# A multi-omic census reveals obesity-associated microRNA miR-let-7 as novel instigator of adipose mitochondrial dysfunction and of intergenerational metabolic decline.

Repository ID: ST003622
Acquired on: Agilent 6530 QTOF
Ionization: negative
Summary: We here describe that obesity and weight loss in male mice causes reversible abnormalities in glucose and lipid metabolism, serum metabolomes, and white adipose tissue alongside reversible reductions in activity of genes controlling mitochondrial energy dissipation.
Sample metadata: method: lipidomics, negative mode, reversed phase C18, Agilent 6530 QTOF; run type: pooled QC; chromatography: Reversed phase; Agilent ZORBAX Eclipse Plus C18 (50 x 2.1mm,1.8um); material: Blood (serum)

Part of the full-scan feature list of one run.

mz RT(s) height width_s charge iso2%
219.007 756 1.3e3 15 - -
169.065 756 1.1e3 4 - -
202.033 756 1.5e3 8 - -
465.017 756 1.4e3 22 - -
363.141 756 1.2e3 38 - -
253.035 757 2.4e3 32 - -
389.292 757 1.9e3 48 - -
523.002 757 2.0e3 54 3 -
303.003 757 1.4e3 38 - -
947.016 757 1.1e3 5 - -
308.005 758 1.8e3 6 - -
227.203 758 1.7e3 39 - -
421.158 759 1.5e3 11 - -
447.034 759 2.7e3 7 - -
538.029 759 1.2e3 34 - -
341.110 760 1.7e3 7 - -
915.016 760 1.5e3 13 - -
997.012 760 1.3e3 28 - -
382.139 760 1.2e3 3 - -
745.014 760 1.2e3 4 - -
233.031 760 1.2e3 25 - -
195.086 760 1.1e3 3 - -
469.205 760 2.5e3 4 - -
693.006 760 1.9e3 18 - -
769.004 760 1.4e3 28 - -
225.025 761 1.7e3 4 - -
325.184 761 1.2e3 12 - -
423.129 761 1.1e3 2 - -
827.012 761 1.1e3 8 - -
446.982 761 2.2e3 7 - -
271.087 761 1.6e3 8 - -
611.008 762 2.0e3 26 - -
309.181 762 1.4e3 6 - -
327.113 762 1.1e3 6 - -
225.999 762 1.5e3 8 - -
422.995 762 1.4e3 51 - -
142.119 763 1.3e3 9 - -
551.217 763 2.0e3 7 - -
605.004 763 1.9e3 19 - -
423.124 763 1.6e3 10 - -
284.269 763 1.1e3 20 - -
471.033 764 2.2e3 62 - -
449.013 764 1.6e3 8 - -
146.971 764 1.5e3 31 - -
179.064 764 1.4e3 11 - -
240.102 764 2.0e3 7 - -
225.028 764 2.0e3 3 - -
529.010 764 1.8e3 3 - -
382.135 764 1.4e3 10 - -
239.002 764 1.3e3 9 - -
859.015 764 1.2e3 33 - -
198.044 764 1.2e3 4 - -
170.011 764 1.1e3 24 - -
155.002 765 2.6e3 15 - -
219.007 765 1.2e3 14 - -
806.997 765 1.7e3 261 - -
375.178 765 1.6e3 12 - -
374.995 765 1.6e3 33 - -
373.202 765 1.2e3 34 - -
551.285 765 1.1e3 5 - -
633.227 766 1.5e3 3 - -
775.009 766 1.2e3 28 - -
101.000 766 2.5e3 9 - -
352.217 766 1.4e3 4 - -
896.993 766 1.2e3 76 - -
410.315 766 1.1e3 27 - -
155.029 767 1.7e3 10 - -
792.863 767 1.1e3 2 - -
469.206 767 2.6e3 6 - -
375.182 767 1.6e3 18 - -
179.061 767 1.3e3 10 - -
299.148 768 1.4e3 6 - -
401.131 768 1.4e3 5 - -
793.009 768 1.2e3 76 - -
528.984 769 2.3e3 4 - -
101.017 769 1.8e3 7 - -
449.019 769 1.3e3 3 - -
102.934 769 1.3e3 6 - -
181.064 769 1.2e3 6 - -
159.080 770 2.5e3 20 - -
465.017 770 1.4e3 82 - -
403.120 770 1.1e3 9 - -
881.028 770 1.1e3 15 - -
447.032 770 2.9e3 6 - -
745.028 770 1.6e3 24 - -
239.004 770 1.2e3 5 - -
1119.023 770 1.2e3 25 - -
203.035 771 1.7e3 6 - -
464.142 771 1.4e3 10 - -
997.008 771 1.2e3 8 - -
850.991 771 1.1e3 8 - -
695.012 772 1.9e3 53 - -
286.186 772 1.4e3 63 - -
775.007 772 1.4e3 11 - -
225.997 772 1.7e3 4 - -
212.105 772 1.2e3 3 - -
401.133 772 1.2e3 4 - -
446.982 773 2.5e3 6 - -
233.033 773 1.1e3 15 - -
693.009 773 1.9e3 8 - -
241.095 773 1.5e3 14 - -
299.146 773 1.2e3 2 - -
239.001 773 1.2e3 2 - -
376.102 774 1.2e3 13 - -
909.000 774 1.1e3 4 - -
958.977 774 1.4e3 28 - -
857.007 774 1.3e3 23 - -
711.017 774 1.1e3 4 - -
930.987 775 1.4e3 66 - -
799.032 775 1.4e3 60 - -
527.995 775 1.2e3 16 - -
385.004 775 1.1e3 5 - -
875.014 775 1.1e3 37 - -
225.024 776 2.1e3 9 - -
203.103 776 1.2e3 44 - -
373.202 776 1.2e3 2 - -
483.136 776 1.1e3 19 - -
299.148 776 1.2e3 7 - -
385.008 776 1.2e3 9 - -
102.937 776 1.1e3 7 - -
547.020 777 1.1e3 6 - -
687.004 778 2.0e3 50 - -
356.968 778 1.5e3 61 - -
179.062 778 1.3e3 5 - -
827.018 778 1.2e3 15 - -
134.048 778 1.6e3 58 - -
745.035 778 1.5e3 7 - -
384.177 778 1.4e3 111 - -
209.009 778 1.2e3 4 - -
423.124 779 1.4e3 14 - -
200.973 779 1.1e3 6 - -
551.214 779 2.1e3 3 - -
446.205 779 1.6e3 16 - -
240.100 780 2.6e3 24 - -
693.006 780 2.1e3 9 - -
253.035 780 1.9e3 14 - -
203.034 780 1.6e3 7 - -
676.989 780 1.3e3 11 - -
212.098 780 1.3e3 7 - -
137.031 780 1.2e3 5 - -
421.156 780 1.2e3 12 - -
283.031 781 2.8e3 3 - -
282.253 781 1.6e3 44 - -
531.015 781 1.5e3 26 - -
465.022 781 1.1e3 4 - -
851.002 781 1.1e3 5 - -
337.233 781 1.1e3 8 - -
274.967 781 1.1e3 19 - -
529.009 781 2.2e3 11 - -
373.200 781 1.3e3 9 - -
449.018 782 1.7e3 16 - -
102.936 782 1.3e3 6 - -
1079.009 782 1.1e3 12 - -
151.001 782 1.5e3 64 - -
711.023 782 1.3e3 9 - -
997.008 782 1.3e3 7 - -
467.009 782 1.1e3 10 - -
101.002 783 2.5e3 3 - -
440.999 783 2.1e3 41 - -
238.998 783 1.8e3 4 - -
309.177 783 1.6e3 28 - -
775.001 783 1.5e3 8 - -
241.095 783 1.3e3 5 - -
469.205 783 2.7e3 7 - -
169.063 783 1.2e3 14 - -
1045.015 783 1.1e3 8 - -
363.138 784 1.3e3 27 - -
217.161 784 1.1e3 3 - -
611.006 784 2.2e3 18 - -
139.009 784 1.5e3 80 - -
192.961 784 1.1e3 6 - -
358.998 785 2.2e3 48 - -
341.112 785 2.1e3 27 - -
547.020 785 1.3e3 39 - -
956.984 785 2.4e3 119 - -
505.000 786 2.2e3 76 - -
732.995 786 1.6e3 37 - -
270.093 786 1.3e3 25 - -
538.028 786 1.2e3 6 - -
359.189 786 1.1e3 8 - -
370.011 786 1.1e3 3 - -
279.234 786 2.5e3 73 - -
793.003 786 1.2e3 5 - -
202.034 787 1.3e3 4 - -
212.102 787 1.3e3 12 - -
560.994 787 1.4e3 27 - -
445.991 787 1.3e3 33 - -
486.992 787 1.3e3 39 - -
203.103 788 1.1e3 5 - -
169.066 788 1.1e3 3 - -
197.965 788 1.4e3 39 - -
568.995 788 1.3e3 32 - -
170.009 788 1.2e3 4 - -
422.996 788 1.2e3 9 - -
138.021 788 1.1e3 4 - -
528.984 789 2.4e3 4 - -
101.018 789 1.9e3 7 - -
359.001 789 1.7e3 3 - -
155.031 789 1.6e3 8 - -
179.061 789 1.5e3 10 - -
303.003 789 1.3e3 47 - -
233.031 789 1.3e3 11 - -
776.615 789 1.2e3 153 - -
792.859 789 1.2e3 15 - -
656.889 789 1.2e3 13 - -
100.999 790 2.4e3 6 - -
352.214 790 1.8e3 40 - -
447.031 791 3.1e3 8 - -
895.012 791 1.8e3 100 - -
241.096 791 1.3e3 8 - -
375.001 791 1.1e3 7 - -
101.003 791 2.5e3 7 - -
539.003 791 2.0e3 44 - -
159.078 792 3.1e3 7 - -
1094.984 792 1.1e3 45 - -
446.982 792 2.9e3 8 - -
423.120 792 1.3e3 7 - -
261.136 792 1.1e3 8 - -
233.035 792 1.1e3 3 - -
271.087 793 1.8e3 34 - -
446.205 793 1.5e3 49 - -
487.310 793 1.4e3 2 - -
527.994 793 1.2e3 26 - -
1183.005 793 1.1e3 33 - -
225.029 793 1.9e3 5 - -
363.251 793 1.3e3 28 - -
857.013 793 1.1e3 8 - -
198.047 793 1.1e3 4 - -
410.315 794 1.3e3 31 - -
851.002 794 1.2e3 16 - -
142.119 794 1.4e3 21 - -
529.007 795 2.3e3 5 - -
253.036 795 1.8e3 5 - -
702.030 795 1.3e3 77 - -
195.086 795 1.3e3 8 - -
611.009 795 2.3e3 5 - -
203.104 795 1.4e3 18 - -
325.185 796 1.5e3 53 - -
353.210 796 1.4e3 36 - -
374.995 796 1.3e3 11 - -
337.234 796 1.1e3 9 - -
611.002 796 2.6e3 11 - -
551.220 796 2.3e3 3 - -
581.040 796 2.2e3 77 - -
301.009 796 1.5e3 6 - -
113.074 797 2.9e3 5 - -
487.305 797 1.6e3 14 - -
212.104 797 1.1e3 4 - -
195.082 797 1.3e3 5 - -
400.147 797 1.2e3 14 - -
528.984 798 2.5e3 4 - -
289.021 798 1.4e3 7 - -
449.025 798 1.2e3 3 - -
676.983 798 1.1e3 9 - -
309.181 798 1.5e3 3 - -
739.017 798 1.2e3 18 - -
308.002 799 2.1e3 57 - -
155.029 799 1.6e3 2 - -
422.136 799 1.4e3 7 - -
374.999 799 1.1e3 2 - -
560.992 799 1.1e3 11 - -
827.023 799 1.3e3 33 - -
212.099 799 1.3e3 11 - -
198.042 799 1.1e3 5 - -
101.001 800 2.6e3 18 - -
613.013 800 1.8e3 15 - -
102.935 800 1.5e3 22 - -
225.027 801 2.2e3 29 - -
958.979 801 1.5e3 28 - -
394.981 801 1.3e3 22 - -
299.144 801 1.2e3 5 - -
181.069 801 1.2e3 4 - -
447.015 802 3.0e3 12 - -
155.031 802 1.6e3 11 - -
174.004 802 1.5e3 72 - -
457.001 802 1.5e3 21 - -
581.394 802 1.3e3 62 - -
554.012 803 2.2e3 81 - -
800.022 803 1.4e3 34 - -
538.025 803 1.2e3 23 - -
200.976 803 1.1e3 9 - -
587.000 803 2.1e3 8 - -
221.005 803 1.4e3 4 - -
159.080 804 2.7e3 10 - -
253.036 804 1.8e3 4 - -
389.294 804 1.5e3 11 - -
337.232 804 1.2e3 9 - -
271.088 804 1.7e3 8 - -
1079.006 804 1.2e3 4 - -
447.031 805 3.3e3 4 - -
341.114 805 1.5e3 3 - -
633.310 805 1.1e3 2 - -
212.103 805 1.4e3 10 - -
203.033 806 1.9e3 33 - -
531.017 806 1.3e3 5 - -
483.137 806 1.2e3 29 - -
851.002 806 1.1e3 12 - -
611.011 806 2.2e3 4 - -
239.000 806 1.1e3 4 - -
529.008 808 2.5e3 11 - -
233.033 808 1.2e3 10 - -
363.255 808 1.3e3 2 - -
261.139 808 1.3e3 15 - -
560.997 808 1.3e3 23 - -
486.992 808 1.2e3 21 - -
274.964 808 1.1e3 12 - -
179.064 808 1.5e3 2 - -
370.011 808 1.2e3 8 - -
374.996 808 1.1e3 11 - -
311.169 809 1.9e3 89 - -
309.179 809 1.6e3 7 - -
464.134 809 1.5e3 4 - -
155.031 809 1.5e3 13 - -
239.001 809 1.5e3 3 - -
512.353 809 1.2e3 105 - -
101.019 809 1.8e3 5 - -
146.973 809 1.5e3 17 - -
949.012 809 1.4e3 20 - -
830.964 809 1.2e3 13 - -
169.022 810 1.1e3 6 - -
422.130 810 1.4e3 6 - -
527.993 811 1.4e3 13 - -
663.037 811 2.0e3 119 - -
200.974 811 1.2e3 5 - -
440.998 812 2.2e3 11 - -
301.011 812 1.4e3 12 - -
423.125 812 1.4e3 21 - -
241.095 812 1.4e3 14 - -
134.048 813 1.7e3 52 - -
609.998 813 1.6e3 43 - -
1183.004 813 1.3e3 18 - -
404.992 813 1.1e3 3 - -
169.062 813 1.1e3 6 - -
209.009 813 1.4e3 7 - -
159.080 814 2.7e3 2 - -
732.998 814 1.5e3 32 - -
142.120 814 1.4e3 9 - -
449.027 814 1.4e3 8 - -
239.000 814 1.3e3 4 - -
422.993 815 1.3e3 15 - -
309.176 815 1.3e3 6 - -
181.070 815 1.4e3 4 - -
1340.991 815 1.3e3 66 - -
99.008 815 1.1e3 14 - -
1177.781 815 1.1e3 51 - -
792.861 815 1.1e3 22 - -
195.085 816 1.3e3 14 - -
365.028 816 2.9e3 3 - -
422.135 816 1.3e3 2 - -
800.018 816 1.2e3 18 - -
197.963 817 1.4e3 4 - -
1044.046 817 1.3e3 42 - -
449.019 817 1.4e3 7 - -
203.103 817 1.3e3 10 - -
611.005 818 2.6e3 18 - -
422.988 818 1.2e3 3 - -
203.034 818 1.9e3 22 - -
221.003 818 1.2e3 18 - -
308.002 819 2.2e3 29 - -
282.254 819 1.6e3 72 - -
179.063 819 1.4e3 13 - -
531.015 819 1.3e3 14 - -
370.015 819 1.2e3 10 - -
469.208 819 3.3e3 6 - -
146.970 820 1.4e3 12 - -
311.170 820 1.8e3 5 - -
271.090 820 1.6e3 2 - -
301.011 820 1.3e3 9 - -
299.146 821 1.2e3 12 - -
113.074 821 3.3e3 19 - -
956.987 821 2.7e3 36 - -
511.019 821 2.2e3 103 - -
650.016 821 1.2e3 13 - -
1094.982 821 1.2e3 6 - -
363.144 821 1.2e3 6 - -
159.080 822 2.7e3 5 - -
1080.985 822 1.3e3 67 - -
198.978 822 3.1e3 98 - -
283.035 822 3.0e3 14 - -
155.029 822 1.6e3 8 - -
325.186 822 1.2e3 12 - -
465.020 822 1.2e3 7 - -
155.082 822 1.2e3 3 - -
375.002 822 1.2e3 11 - -
745.034 823 1.8e3 37 - -
401.129 823 1.2e3 4 - -
337.229 823 1.2e3 7 - -
367.033 823 1.1e3 11 - -
389.293 823 1.5e3 41 - -
1207.043 823 1.5e3 49 - -
373.203 823 1.5e3 43 - -
181.073 823 1.3e3 3 - -
624.975 823 1.1e3 26 - -
732.019 823 1.1e3 22 - -
650.995 824 1.6e3 105 - -
568.996 824 1.4e3 38 - -
464.138 824 1.9e3 49 - -
487.306 824 1.6e3 32 - -
212.102 824 1.5e3 41 - -
239.003 824 1.3e3 13 - -
